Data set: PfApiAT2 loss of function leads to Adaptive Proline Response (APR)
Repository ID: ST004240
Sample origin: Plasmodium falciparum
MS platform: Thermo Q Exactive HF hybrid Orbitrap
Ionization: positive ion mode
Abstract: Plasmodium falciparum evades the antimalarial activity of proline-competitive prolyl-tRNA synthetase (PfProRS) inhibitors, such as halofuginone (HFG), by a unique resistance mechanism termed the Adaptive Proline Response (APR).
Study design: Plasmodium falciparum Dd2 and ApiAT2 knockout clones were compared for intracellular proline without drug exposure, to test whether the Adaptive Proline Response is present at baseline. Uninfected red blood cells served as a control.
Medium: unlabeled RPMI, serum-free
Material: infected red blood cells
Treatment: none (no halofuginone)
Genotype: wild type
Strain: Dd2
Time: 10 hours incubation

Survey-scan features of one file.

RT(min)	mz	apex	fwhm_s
8.07	277.045	6.2e5	6
8.07	277.049	5.3e5	6
8.07	99.091	5.2e5	2
8.07	238.687	4.2e5	4
8.07	81.919	3.9e5	3
8.07	239.529	3.7e5	4
8.07	586.169	2.9e5	4
8.07	636.333	2.8e5	3
8.07	759.265	2.4e6	4
8.07	371.159	4.0e5	3
8.07	782.250	2.8e5	3
8.07	312.195	2.4e5	5
8.07	715.302	6.9e5	3
8.07	131.118	4.1e5	5
8.08	76.039	9.1e5	4
8.08	130.086	2.1e6	2
8.08	302.114	6.4e5	6
8.08	277.076	4.4e5	2
8.08	483.212	3.9e5	3
8.08	281.055	3.1e5	6
8.08	77.038	2.3e5	6
8.09	469.196	4.1e5	3
8.09	797.221	4.0e5	5
8.09	216.095	2.2e5	13
8.10	299.157	9.9e5	2
8.10	116.034	3.0e5	7
8.10	155.042	1.1e6	5
8.10	368.184	8.3e5	2
8.10	543.150	6.1e5	2
8.10	87.055	4.2e5	5
8.10	186.231	2.8e5	1
8.11	134.117	1.7e6	3
8.11	559.123	7.5e5	2
8.11	124.087	8.5e5	3
8.11	106.086	7.1e5	4
8.11	575.098	3.9e5	2
8.11	343.161	3.6e5	5
8.11	320.136	3.2e5	2
8.11	146.081	2.4e5	3
8.12	315.017	2.3e6	2
